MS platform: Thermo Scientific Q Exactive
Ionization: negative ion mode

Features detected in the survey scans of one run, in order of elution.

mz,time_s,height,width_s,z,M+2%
241.181,75,1.0e5,8,-,-
275.150,76,3.2e5,7,-,-
335.171,76,2.9e5,7,-,-
275.114,76,2.8e5,9,-,-
349.187,76,2.4e5,9,-,-
243.160,76,1.4e5,7,-,-
227.129,76,1.3e5,12,-,-
163.040,76,1.2e5,10,-,-
114.935,76,1.1e5,7,-,-
216.033,76,1.1e5,9,-,-
407.228,76,1.0e5,5,-,-
301.129,76,1.0e5,9,-,-
170.082,76,9.5e4,10,-,-
138.860,76,9.2e4,4,-,-
201.113,76,3.4e5,9,-,-
406.167,76,2.5e5,8,-,-
84.028,76,2.3e5,15,-,-
127.997,76,1.9e5,13,-,-
149.945,76,1.9e5,6,-,-
247.119,76,1.8e5,9,-,-
231.124,76,1.6e5,9,-,-
287.114,76,1.3e5,6,-,-
144.067,76,1.3e5,12,-,-
158.989,76,1.2e5,20,-,-
256.996,76,1.2e5,8,-,-
155.108,76,1.1e5,10,-,-
83.049,76,1.1e5,16,-,-
169.051,76,1.1e5,11,-,-
166.014,76,1.1e5,9,-,-
175.097,76,1.0e5,7,-,-
225.149,76,1.0e5,5,-,-
197.082,76,9.9e4,12,-,-
147.946,77,3.7e5,7,-,-
127.040,77,3.5e5,13,-,-
333.155,77,3.2e5,7,-,-
173.082,77,3.2e5,12,-,-
180.923,77,2.9e5,6,-,-
187.061,77,2.3e5,12,-,-
133.051,77,2.2e5,8,-,-
159.939,77,2.2e5,8,-,-
164.035,77,1.9e5,9,-,-
220.996,77,1.9e5,9,-,-
117.929,77,1.7e5,10,-,-
158.082,77,1.7e5,10,-,-
215.129,77,1.6e5,9,-,-
94.972,77,1.6e5,10,-,-
235.119,77,1.6e5,8,-,-
328.984,77,1.3e5,9,-,-
137.991,77,1.1e5,8,-,-
133.992,77,9.9e4,6,-,-
273.098,77,9.4e4,8,-,-
338.998,77,9.0e4,5,-,-
153.982,78,2.7e5,8,-,-
116.035,78,2.5e5,14,-,-
236.971,78,2.5e5,12,-,-
283.028,78,2.4e5,10,-,-
456.182,78,2.4e5,7,-,-
412.192,78,2.1e5,6,-,-
235.974,78,1.7e5,11,-,-
381.009,78,1.7e5,8,-,-
263.012,78,1.6e5,9,-,-
167.071,78,1.6e5,10,-,-
345.015,78,1.4e5,8,-,-
178.880,78,1.4e5,5,-,-
387.026,78,1.4e5,8,-,-
150.056,78,1.3e5,29,-,-
94.030,78,1.0e5,15,-,-
278.132,78,9.6e4,7,-,-
173.956,78,9.3e4,4,-,-
438.243,78,7.9e4,4,-,-
144.045,78,3.7e5,14,-,-
203.092,78,3.5e5,9,-,-
84.951,78,3.1e5,6,-,-
219.087,78,2.8e5,10,-,-
178.815,78,2.6e5,5,-,-
191.092,78,2.4e5,9,-,-
114.936,78,2.4e5,9,-,-
159.869,78,1.6e5,8,-,-
183.066,78,1.6e5,8,-,-
162.020,78,1.5e5,9,-,-
484.213,78,1.2e5,5,-,-
227.092,78,1.1e5,8,-,-
205.108,78,8.2e4,5,-,-
174.077,78,6.8e4,3,-,-
202.026,79,3.6e5,14,-,-
157.050,79,3.3e5,9,-,-
147.066,79,2.9e5,9,-,-
171.958,79,2.3e5,6,-,-
176.817,79,2.0e5,5,-,-
90.028,79,1.4e5,12,-,-
110.025,79,1.4e5,14,-,-
143.035,79,1.4e5,9,-,-
172.040,79,1.3e5,19,-,-
103.957,79,1.2e5,5,-,-
115.921,79,1.2e5,8,-,-
112.015,79,1.2e5,13,-,-
116.935,79,1.2e5,9,-,-
142.051,79,1.1e5,12,-,-
146.046,79,9.6e4,7,-,-
143.991,79,2.7e5,8,-,-
169.849,79,1.7e5,4,-,-
454.188,79,1.5e5,8,-,-
167.851,79,1.5e5,3,-,-
135.051,79,1.1e5,13,-,-
246.008,79,1.0e5,5,-,-
77.015,79,9.9e4,16,-,-
144.992,79,8.3e4,11,-,-
153.092,79,7.6e4,6,-,-
248.997,80,3.5e5,13,-,-
189.077,80,2.3e5,10,-,-
239.033,80,1.6e5,8,-,-
92.034,80,1.5e5,12,-,-
217.072,80,1.0e5,9,-,-
126.936,80,9.8e4,8,-,-
152.035,80,9.3e4,9,-,-
365.031,80,8.5e4,4,-,-
127.051,80,6.1e4,19,-,-
124.040,80,5.6e4,3,-,-
157.871,80,1.8e5,9,-,-
115.004,80,1.4e5,12,-,-
172.098,80,9.2e4,8,-,-
275.045,80,9.0e4,6,-,-
108.022,80,7.1e4,8,-,-
172.062,80,6.0e4,4,-,-
143.915,81,3.4e5,9,-,-
200.986,81,1.9e5,10,-,-
72.993,81,1.5e5,11,-,-
224.023,81,1.4e5,8,-,-
183.005,81,1.3e5,14,-,-
131.035,81,1.2e5,21,-,-
205.072,81,1.2e5,12,-,-
333.091,81,1.0e5,14,-,-
139.015,81,7.8e4,5,-,-
118.030,81,7.6e4,18,-,-
144.075,81,5.9e4,3,-,-
84.022,81,5.4e4,9,-,-
117.019,82,2.2e5,14,-,-
135.971,82,1.6e5,9,-,-
816.575,82,9.1e4,14,-,-
203.031,82,7.2e4,6,-,-
239.013,82,6.2e4,12,-,-
152.047,82,6.0e4,13,-,-
215.165,82,5.9e4,3,-,-
90.019,82,8.8e4,17,-,-
514.284,82,8.3e4,11,-,-
353.014,82,7.6e4,3,-,-
182.009,82,7.3e4,10,-,-
96.009,82,5.2e4,6,-,-
161.045,83,1.2e5,19,-,-
136.862,83,2.4e5,12,-,-
121.944,83,1.2e5,9,-,-
143.868,84,1.4e5,5,-,-
139.023,84,7.4e4,12,-,-
156.866,85,2.7e5,6,-,-
191.859,85,2.5e5,5,-,-
151.874,85,2.0e5,7,-,-
160.843,85,1.9e5,2,-,-
175.840,85,1.7e5,5,-,-
173.843,85,1.6e5,5,-,-
138.860,85,1.3e5,13,-,-
268.801,85,1.2e5,9,-,-
221.852,85,1.2e5,9,-,-
194.956,85,1.2e5,17,-,-
191.857,85,1.1e5,5,-,-
219.855,85,1.0e5,14,-,-
270.798,85,8.9e4,4,-,-
145.865,85,8.4e4,4,-,-
266.804,85,8.4e4,7,-,-
177.845,85,4.4e4,5,-,-
868.605,85,3.6e4,5,-,-
203.799,85,2.3e5,6,-,-
173.829,85,1.6e5,12,-,-
170.848,85,5.6e4,4,-,-
866.590,85,5.4e4,5,-,-
218.817,85,4.0e4,3,-,-
143.023,85,3.7e4,5,-,-
214.988,86,1.3e5,15,-,-
206.974,86,7.4e4,2,-,-
208.845,86,7.2e4,12,-,-
158.863,86,6.1e4,5,-,-
124.040,86,5.6e4,13,-,-
177.837,86,5.2e4,4,-,-
134.036,86,4.6e4,7,-,-
195.898,86,2.2e5,4,-,-
186.925,86,1.8e5,5,-,-
171.831,86,1.6e5,16,-,-
199.895,86,1.3e5,7,-,-
179.955,86,7.7e4,6,-,-
179.842,86,4.8e4,3,-,-
144.075,86,4.1e4,14,-,-
97.965,87,8.2e4,6,-,-
83.050,87,7.7e4,8,-,-
149.061,87,5.0e4,41,-,-
88.040,87,4.6e4,3,-,-
225.026,87,3.7e5,10,-,-
158.847,87,3.2e5,18,-,-
197.720,87,2.3e5,5,-,-
195.724,87,1.9e5,5,-,-
166.833,87,1.5e5,18,-,-
138.890,87,1.3e5,6,-,-
168.914,87,1.2e5,18,-,-
427.169,87,1.1e5,9,-,-
96.960,87,8.8e4,15,-,-
210.931,87,8.5e4,15,-,-
192.049,87,8.4e4,12,-,-
469.220,87,7.6e4,5,-,-
210.842,87,7.3e4,11,-,-
170.829,87,7.3e4,7,-,-
180.860,87,6.9e4,12,-,-
329.190,87,6.7e4,4,-,-
177.860,87,5.9e4,7,-,-
319.056,87,5.8e4,8,-,-
365.118,87,5.8e4,5,-,-
173.995,87,5.3e4,3,-,-
162.773,87,5.1e4,15,-,-
312.908,87,4.8e4,5,-,-
234.802,87,4.6e4,2,-,-
117.976,87,4.4e4,14,-,-
177.092,87,4.3e4,18,-,-
138.056,87,3.4e4,14,-,-
168.832,88,3.7e5,8,-,-
126.905,88,2.8e5,6,-,-
197.898,88,2.6e5,5,-,-
195.899,88,2.1e5,6,-,-
227.023,88,1.3e5,11,-,-
130.957,88,1.1e5,10,-,-
154.934,88,1.0e5,14,-,-
188.035,88,9.4e4,22,-,-
208.935,88,8.9e4,13,-,-
276.978,88,7.8e4,5,-,-
319.176,88,7.1e4,9,-,-
347.153,88,7.1e4,3,-,-
154.881,88,5.3e4,12,-,-
178.859,88,5.1e4,7,-,-
159.030,88,4.6e4,15,-,-
317.059,88,4.3e4,6,-,-
152.937,89,1.2e5,15,-,-
170.911,89,9.6e4,18,-,-
173.004,89,6.3e4,14,-,-
162.906,89,5.5e4,13,-,-
330.919,89,1.6e5,15,-,-
248.973,89,6.6e4,19,-,-
332.916,89,6.3e4,15,-,-
178.978,89,5.3e4,17,-,-
102.056,89,3.5e4,5,-,-
130.996,90,3.0e5,12,-,-
199.715,90,6.8e4,12,-,-
83.001,90,4.9e4,10,-,-
91.022,90,4.4e4,6,-,-
185.155,90,4.1e4,46,-,-
152.884,90,1.5e5,15,-,-
150.887,90,1.2e5,17,-,-
131.890,90,6.8e4,14,-,-
139.023,90,6.3e4,12,-,-
86.025,90,4.5e4,10,-,-
87.020,90,4.3e4,5,-,-
74.988,90,3.5e4,8,-,-
136.893,91,9.3e4,11,-,-
126.936,91,4.4e4,10,-,-
141.071,91,3.3e5,5,-,-
251.945,91,5.7e4,18,-,-
234.931,91,4.0e4,13,-,-
157.872,91,3.6e4,4,-,-
132.946,92,4.3e4,12,-,-
331.919,92,3.6e4,11,-,-
816.531,93,8.9e4,13,-,-
197.720,93,8.3e4,4,-,-
329.922,93,4.3e4,13,-,-
154.051,93,4.1e4,18,-,-
258.921,93,6.7e4,15,-,-
140.994,93,6.5e4,13,-,-
407.171,93,6.2e4,12,-,-
130.944,93,3.6e4,21,-,-
312.908,93,3.4e4,9,-,-
146.867,94,1.9e5,20,-,-
176.981,94,1.2e5,18,-,-
250.019,94,1.0e5,16,-,-
194.906,94,8.6e4,17,-,-
148.864,94,6.8e4,15,-,-
250.145,94,3.7e4,26,-,-
253.941,94,3.6e4,16,-,-
144.870,94,1.9e5,19,-,-
332.059,94,3.5e4,6,-,-
254.938,95,8.8e4,19,-,-
132.886,96,1.9e5,15,1,-
169.017,96,7.2e4,22,-,-
186.925,96,4.7e4,8,-,-
200.951,96,4.0e4,17,-,-
252.941,96,2.2e5,20,-,-
197.958,96,1.4e5,20,-,-
99.009,96,8.4e4,24,-,-
211.946,96,3.7e4,11,-,-
140.963,97,2.5e5,4,-,-
199.954,97,5.5e4,20,-,-
156.067,97,3.3e4,21,-,-
172.106,97,3.4e4,9,-,-
133.992,97,3.3e4,13,-,-
212.970,98,4.5e4,13,-,-
185.928,98,3.3e4,11,-,-
141.070,99,2.3e5,8,-,-
129.006,99,6.5e4,25,-,-
127.015,99,3.5e4,15,-,-
197.719,100,5.1e4,13,-,-
195.724,100,4.1e4,7,-,-
140.964,101,1.6e5,7,-,-
141.071,102,1.4e5,4,-,-
197.898,102,4.3e4,4,-,-
121.073,102,3.7e4,4,-,-
195.900,102,3.5e4,4,-,-
231.077,103,9.0e4,27,-,-
156.963,109,7.1e4,23,-,-
258.819,109,4.4e4,8,-,-
261.813,109,3.3e4,6,-,-
269.838,109,3.2e4,7,-,-
256.822,110,4.9e4,8,-,-
271.835,110,3.9e4,9,-,-
259.816,111,2.8e5,8,-,-
219.845,111,1.3e5,8,-,-
221.842,111,7.3e4,9,-,-
179.842,111,5.0e4,9,-,-
253.827,111,4.8e4,8,-,-
177.845,111,4.8e4,9,-,-
301.826,111,3.4e4,8,-,-
519.347,112,4.3e4,11,-,-
278.938,112,4.1e4,19,-,-
206.942,112,4.0e4,22,-,-
299.829,112,3.3e4,8,-,-
195.976,112,1.2e5,11,-,-
459.327,112,1.2e5,9,1,-
87.973,112,6.7e4,13,-,-
197.973,112,6.2e4,11,-,-
144.970,112,5.5e4,9,-,-
186.104,113,2.8e5,18,-,-
142.973,113,1.6e5,11,-,-
193.979,113,9.9e4,11,-,-
89.970,113,5.3e4,9,-,-
116.004,113,4.5e4,11,-,-
199.964,113,4.2e4,8,-,-
140.976,113,1.7e5,11,-,-
301.217,113,1.2e5,4,1,-
118.918,113,1.0e5,3,-,-
200.961,113,8.6e4,9,-,-
82.030,113,7.6e4,50,-,-
215.051,113,7.0e4,11,-,-
181.135,113,5.5e4,11,-,-
208.991,113,5.1e4,37,-,-
118.001,113,3.5e4,9,-,-
137.061,113,3.3e4,24,-,-
160.935,114,3.4e5,14,-,-
325.184,114,3.4e5,9,1,25
116.929,114,3.0e5,24,-,-
297.153,114,2.7e5,8,1,25
281.249,114,2.4e5,4,1,-
126.905,114,2.2e5,26,-,-
299.202,114,2.1e5,3,-,-
176.961,114,1.8e5,36,-,-
173.968,114,1.3e5,34,-,-
159.939,114,8.9e4,18,-,-
94.965,114,8.4e4,7,-,-
295.264,114,7.5e4,2,-,-
269.249,114,6.0e4,4,-,-
339.200,114,5.1e4,12,-,-
161.936,114,4.0e4,7,-,-
142.925,114,3.7e4,16,-,-
213.186,114,3.2e4,32,-,-
297.244,115,3.3e5,3,-,-
241.073,115,3.2e5,3,-,-
221.155,115,3.0e5,3,-,-
243.009,115,2.8e5,2,-,-
271.228,115,2.7e5,3,-,-
140.994,115,2.5e5,4,-,-
265.075,115,2.5e5,3,-,-
341.137,115,2.4e5,2,-,-
199.170,115,2.3e5,5,-,-
205.035,115,2.1e5,4,-,-
313.100,115,2.1e5,2,-,-
269.212,115,2.0e5,4,-,-
123.057,115,2.0e5,4,-,-
129.020,115,1.7e5,4,-,-
357.169,115,1.7e5,2,-,-
399.179,115,1.5e5,3,-,-
242.122,115,1.5e5,3,-,-
355.153,115,1.5e5,2,-,-
309.171,115,1.4e5,2,-,-
353.137,115,1.4e5,2,-,-
269.140,115,1.3e5,3,-,-
139.998,115,1.2e5,4,-,-
243.197,115,1.2e5,2,-,-
415.174,115,1.1e5,2,-,-
442.144,115,1.1e5,2,-,-
299.259,115,1.0e5,2,-,-
227.202,115,9.6e4,5,-,-
411.179,115,9.3e4,2,-,-
402.359,115,9.2e4,3,-,-
142.991,115,9.2e4,4,-,-
397.164,115,9.0e4,2,-,-
289.129,115,8.4e4,3,-,-
313.239,115,7.9e4,2,-,-
129.092,115,7.6e4,45,-,-
473.216,115,6.5e4,2,-,-
